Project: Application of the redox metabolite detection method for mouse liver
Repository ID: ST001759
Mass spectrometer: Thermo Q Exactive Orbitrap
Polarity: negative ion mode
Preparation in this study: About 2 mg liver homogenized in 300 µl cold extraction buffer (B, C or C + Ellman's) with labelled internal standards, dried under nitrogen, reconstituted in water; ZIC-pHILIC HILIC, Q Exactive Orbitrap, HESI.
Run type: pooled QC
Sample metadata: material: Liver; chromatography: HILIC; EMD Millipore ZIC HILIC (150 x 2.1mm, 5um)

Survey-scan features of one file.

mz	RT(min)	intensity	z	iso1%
227.072	19.64	2.4e4	-	-
449.831	19.64	1.9e4	-	-
375.875	19.64	1.7e4	-	-
446.874	19.64	1.6e4	-	-
207.139	19.64	1.6e4	-	-
394.851	19.67	8.2e4	-	-
175.025	19.67	5.8e4	-	-
417.856	19.67	4.4e4	-	-
606.780	19.67	3.0e4	-	-
336.889	19.67	2.6e4	-	-
322.893	19.67	2.3e4	-	-
162.093	19.67	2.1e4	-	-
101.981	19.67	2.1e4	-	-
113.036	19.67	1.9e4	-	-
295.907	19.67	1.5e4	-	-
344.878	19.69	7.3e4	-	-
311.891	19.69	7.0e4	-	-
361.865	19.69	3.3e4	-	-
488.829	19.69	3.2e4	-	-
338.885	19.69	2.5e4	-	-
130.087	19.69	2.4e4	-	-
371.871	19.69	2.4e4	-	-
368.872	19.69	2.4e4	-	-
286.923	19.69	2.2e4	-	-
74.025	19.69	1.9e4	-	-
424.853	19.69	1.8e4	-	-
364.874	19.71	5.9e4	-	-
266.929	19.72	8.1e4	-	-
356.885	19.72	3.2e4	-	-
408.858	19.72	3.1e4	-	-
183.103	19.72	2.7e4	-	-
388.865	19.72	2.6e4	-	-
312.902	19.72	2.2e4	-	-
141.056	19.72	1.9e4	-	-
221.118	19.72	1.5e4	-	-
300.894	19.72	1.5e4	-	-
130.051	19.72	1.5e4	-	-
291.895	19.74	8.1e4	-	-
397.860	19.74	4.8e4	-	-
372.894	19.74	4.5e4	-	-
824.730	19.74	3.4e4	-	-
556.807	19.74	2.4e4	-	-
314.899	19.74	2.2e4	-	-
447.833	19.74	2.2e4	-	-
428.857	19.74	2.0e4	-	-
375.875	19.74	1.7e4	-	-
559.816	19.74	1.7e4	-	-
125.061	19.74	1.5e4	-	-
546.824	19.77	7.2e4	-	-
96.978	19.77	6.3e4	-	-
478.858	19.77	3.0e4	-	-
405.847	19.77	2.1e4	-	-
588.789	19.77	1.7e4	-	-
336.900	19.77	1.6e4	-	-
506.832	19.79	9.4e4	-	-
523.820	19.79	2.2e4	-	-
233.191	19.79	1.8e4	-	-
221.155	19.79	1.6e4	-	-
367.882	19.82	9.1e4	1	15
612.799	19.82	8.8e4	-	-
166.958	19.82	5.2e4	-	-
406.882	19.82	2.7e4	-	-
96.988	19.82	2.6e4	-	-
272.922	19.82	2.5e4	-	-
335.900	19.82	2.1e4	-	-
157.051	19.82	2.1e4	-	-
472.834	19.82	1.9e4	-	-
308.883	19.84	2.5e4	-	-
391.867	19.84	2.4e4	-	-
343.871	19.84	2.2e4	-	-
448.837	19.84	2.1e4	-	-
409.868	19.84	1.8e4	-	-
718.764	19.84	1.8e4	-	-
80.012	19.84	1.6e4	-	-
411.863	19.84	1.6e4	-	-
212.075	19.84	1.5e4	-	-
470.838	19.84	1.5e4	-	-
166.051	19.84	1.5e4	-	-
282.252	19.87	3.2e4	-	-
105.936	19.87	2.6e4	-	-
396.853	19.87	2.1e4	-	-
628.774	19.87	1.9e4	-	-
168.013	19.87	1.8e4	-	-
609.790	19.87	1.8e4	-	-
531.805	19.87	1.7e4	-	-
93.019	19.89	2.5e4	-	-
458.829	19.89	1.9e4	-	-
149.061	19.89	1.9e4	-	-
280.942	19.89	1.5e4	-	-
235.905	19.92	2.1e4	-	-
140.035	19.92	1.9e4	-	-
213.143	19.92	1.8e4	-	-
196.936	19.92	1.7e4	-	-
340.898	19.92	1.7e4	-	-
375.870	19.92	1.6e4	-	-
134.986	19.94	4.9e4	-	-
223.134	19.94	1.9e4	-	-
333.880	19.94	1.9e4	-	-
142.051	19.94	1.8e4	-	-
594.795	19.94	1.6e4	-	-
